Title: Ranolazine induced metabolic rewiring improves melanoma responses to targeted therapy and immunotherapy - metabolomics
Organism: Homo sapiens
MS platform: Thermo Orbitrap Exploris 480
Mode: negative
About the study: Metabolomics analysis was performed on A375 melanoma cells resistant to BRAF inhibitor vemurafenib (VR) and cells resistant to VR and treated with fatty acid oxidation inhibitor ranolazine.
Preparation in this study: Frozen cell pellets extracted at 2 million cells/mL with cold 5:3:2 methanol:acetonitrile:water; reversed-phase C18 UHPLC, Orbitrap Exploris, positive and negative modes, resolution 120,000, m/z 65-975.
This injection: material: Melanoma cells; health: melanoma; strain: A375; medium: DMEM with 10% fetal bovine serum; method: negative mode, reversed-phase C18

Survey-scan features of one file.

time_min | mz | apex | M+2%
3.75 | 306.197 | 6.0e4 | -
3.75 | 173.046 | 5.9e5 | -
3.75 | 210.044 | 2.2e5 | -
3.75 | 288.073 | 2.0e5 | -
3.75 | 365.164 | 1.7e5 | -
3.75 | 403.325 | 1.6e5 | -
3.75 | 367.358 | 1.2e5 | -
3.75 | 259.119 | 1.1e5 | -
3.75 | 597.368 | 9.4e4 | -
3.75 | 535.403 | 9.4e4 | -
3.75 | 99.045 | 7.6e4 | -
3.75 | 215.056 | 7.4e4 | -
3.75 | 221.082 | 7.1e4 | -
3.75 | 213.017 | 7.0e4 | -
3.75 | 271.119 | 6.9e4 | -
3.75 | 240.081 | 6.8e4 | -
3.75 | 423.306 | 5.6e4 | -
3.76 | 128.010 | 6.1e5 | -
3.76 | 87.009 | 5.7e5 | -
3.76 | 687.579 | 3.3e5 | -
3.76 | 159.066 | 3.2e5 | -
3.76 | 102.957 | 3.2e5 | -
3.76 | 168.034 | 2.8e5 | -
3.76 | 245.103 | 2.4e5 | -
3.76 | 351.252 | 2.4e5 | -
3.76 | 453.271 | 1.9e5 | -
3.76 | 207.106 | 1.8e5 | -
3.76 | 913.582 | 1.5e5 | -
3.76 | 411.170 | 1.4e5 | -
3.76 | 773.534 | 1.3e5 | -
3.76 | 449.295 | 1.2e5 | -
3.76 | 134.866 | 1.2e5 | -
3.76 | 421.309 | 1.2e5 | -
3.76 | 143.035 | 1.1e5 | -
3.76 | 91.004 | 1.1e5 | -
3.76 | 298.070 | 9.9e4 | -
3.76 | 102.020 | 9.4e4 | -
3.76 | 97.066 | 9.3e4 | -
3.76 | 201.906 | 8.6e4 | -
3.76 | 815.506 | 7.7e4 | -
3.76 | 297.244 | 7.1e4 | -
3.76 | 289.129 | 6.9e4 | -
3.76 | 557.417 | 6.6e4 | -
3.76 | 227.093 | 6.3e4 | -
3.76 | 317.124 | 6.0e4 | -
3.76 | 244.083 | 6.0e4 | -
3.76 | 331.140 | 5.3e4 | -
3.76 | 468.136 | 6.3e5 | -
3.76 | 641.370 | 5.8e5 | 9
3.76 | 887.566 | 5.3e5 | -
3.76 | 285.083 | 4.3e5 | -
3.76 | 140.986 | 3.7e5 | -
3.76 | 132.868 | 3.4e5 | -
3.76 | 579.358 | 2.8e5 | -
3.76 | 131.035 | 2.6e5 | -
3.76 | 103.004 | 2.6e5 | -
3.76 | 229.916 | 2.5e5 | -
3.76 | 134.865 | 2.1e5 | -
3.76 | 165.019 | 1.9e5 | -
3.76 | 78.986 | 1.8e5 | -
3.76 | 673.482 | 1.7e5 | -
3.76 | 129.019 | 1.7e5 | -
3.76 | 175.061 | 1.6e5 | -
3.76 | 902.585 | 1.5e5 | -
3.76 | 273.134 | 1.3e5 | -
3.76 | 170.007 | 1.3e5 | -
3.76 | 203.056 | 1.3e5 | -
3.76 | 229.108 | 1.2e5 | -
3.76 | 104.954 | 1.2e5 | -
3.76 | 159.030 | 1.1e5 | -
3.76 | 93.001 | 1.1e5 | -
3.76 | 273.098 | 1.1e5 | -
3.76 | 593.406 | 1.0e5 | -
3.76 | 229.072 | 1.0e5 | -
3.76 | 189.040 | 9.2e4 | -
3.76 | 136.863 | 9.0e4 | -
3.76 | 243.087 | 9.0e4 | -
3.76 | 152.986 | 8.8e4 | -
3.76 | 213.077 | 8.8e4 | -
3.76 | 121.944 | 8.3e4 | -
3.76 | 911.565 | 8.1e4 | -
3.76 | 255.087 | 7.8e4 | -
3.76 | 170.046 | 7.0e4 | -
3.76 | 876.569 | 7.0e4 | -
3.76 | 158.082 | 7.0e4 | -
3.76 | 426.126 | 6.7e4 | -
3.76 | 287.150 | 6.7e4 | -
3.76 | 198.932 | 6.1e4 | -
3.76 | 619.435 | 6.1e4 | -
3.76 | 831.676 | 6.0e4 | -
3.76 | 185.926 | 5.9e4 | -
3.76 | 606.135 | 5.9e4 | -
3.76 | 132.030 | 5.5e4 | -
3.76 | 241.108 | 5.5e4 | -
3.76 | 146.046 | 5.5e4 | -
3.76 | 185.046 | 5.4e4 | -
3.76 | 243.932 | 5.2e4 | -
3.77 | 889.582 | 5.5e5 | 17
3.77 | 885.550 | 5.4e5 | -
3.77 | 128.035 | 5.1e5 | -
3.77 | 861.550 | 3.8e5 | -
3.77 | 95.952 | 2.8e5 | -
3.77 | 215.092 | 2.5e5 | -
3.77 | 231.087 | 2.4e5 | -
3.77 | 227.399 | 2.3e5 | -
3.77 | 138.971 | 2.3e5 | -
3.77 | 645.450 | 2.0e5 | -
3.77 | 187.061 | 1.8e5 | -
3.77 | 671.215 | 1.8e5 | -
3.77 | 201.077 | 1.8e5 | -
3.77 | 671.466 | 1.7e5 | -
3.77 | 232.925 | 1.6e5 | -
3.77 | 375.584 | 1.5e5 | -
3.77 | 116.035 | 1.5e5 | -
3.77 | 598.138 | 1.4e5 | -
3.77 | 525.108 | 1.3e5 | -
3.77 | 217.072 | 1.2e5 | -
3.77 | 96.064 | 1.1e5 | -
3.77 | 287.114 | 9.9e4 | -
3.77 | 750.528 | 9.6e4 | -
3.77 | 215.051 | 9.5e4 | -
3.77 | 484.131 | 9.3e4 | -
3.77 | 155.992 | 9.2e4 | -
3.77 | 130.957 | 8.6e4 | -
3.77 | 231.124 | 8.3e4 | -
3.77 | 829.522 | 8.1e4 | -
3.77 | 243.124 | 7.9e4 | -
3.77 | 189.059 | 7.6e4 | -
3.77 | 306.083 | 7.3e4 | -
3.77 | 145.026 | 6.9e4 | -
3.77 | 699.497 | 6.8e4 | -
3.77 | 133.051 | 6.7e4 | -
3.77 | 315.145 | 6.7e4 | -
3.77 | 175.043 | 6.6e4 | -
3.77 | 201.041 | 6.4e4 | -
3.77 | 199.098 | 6.2e4 | -
3.77 | 301.129 | 6.2e4 | -
3.77 | 821.556 | 6.2e4 | -
3.77 | 452.079 | 6.1e4 | -
3.77 | 199.061 | 5.8e4 | -
3.77 | 217.108 | 5.7e4 | -
3.77 | 460.077 | 5.6e4 | -
3.77 | 247.082 | 5.6e4 | -
3.77 | 160.936 | 7.3e5 | -
3.77 | 834.529 | 7.2e5 | -
3.77 | 375.082 | 6.9e5 | -
3.77 | 155.002 | 6.8e5 | -
3.77 | 470.152 | 4.0e5 | -
3.77 | 758.498 | 3.7e5 | 30
3.77 | 448.111 | 3.3e5 | -
3.77 | 121.030 | 2.5e5 | -
3.77 | 808.514 | 2.1e5 | -
3.77 | 810.530 | 1.9e5 | -
3.77 | 784.514 | 1.9e5 | -
3.77 | 732.482 | 1.8e5 | -
3.77 | 431.338 | 1.6e5 | -
3.77 | 456.109 | 1.3e5 | -
3.77 | 786.530 | 1.2e5 | -
3.77 | 945.569 | 1.2e5 | -
3.77 | 257.103 | 1.1e5 | -
3.77 | 832.514 | 1.0e5 | -
3.77 | 341.109 | 1.0e5 | -
3.77 | 931.553 | 9.5e4 | -
3.77 | 788.545 | 9.5e4 | -
3.77 | 746.497 | 9.2e4 | -
3.77 | 161.936 | 9.2e4 | -
3.77 | 452.278 | 8.3e4 | -
3.77 | 259.082 | 7.7e4 | -
3.77 | 189.077 | 7.7e4 | -
3.77 | 238.913 | 7.1e4 | -
3.77 | 754.946 | 6.7e4 | -
3.77 | 705.572 | 6.7e4 | -
3.77 | 210.008 | 6.6e4 | -
3.77 | 257.140 | 6.6e4 | -
3.77 | 583.377 | 6.5e4 | -
3.77 | 782.498 | 6.4e4 | -
3.77 | 275.114 | 6.1e4 | -
3.77 | 822.528 | 5.9e4 | -
3.77 | 775.952 | 5.7e4 | -
3.78 | 106.041 | 2.6e5 | -
3.78 | 445.354 | 2.0e5 | -
3.78 | 171.048 | 1.4e5 | -
3.78 | 761.954 | 1.2e5 | -
3.78 | 376.279 | 1.2e5 | -
3.78 | 806.498 | 9.9e4 | -
3.78 | 817.273 | 9.1e4 | -
3.78 | 720.915 | 7.2e4 | -
3.78 | 820.514 | 6.6e4 | -
3.78 | 377.085 | 6.3e4 | -
3.78 | 100.934 | 2.5e5 | -
3.78 | 187.098 | 2.0e5 | -
3.78 | 173.082 | 1.6e5 | -
3.78 | 208.935 | 1.6e5 | -
3.78 | 478.294 | 1.5e5 | -
3.78 | 144.923 | 1.1e5 | -
3.78 | 480.652 | 8.6e4 | -
3.78 | 760.947 | 6.3e4 | -
3.78 | 194.906 | 6.8e5 | -
3.78 | 75.009 | 2.0e5 | -
3.78 | 195.906 | 1.2e5 | -
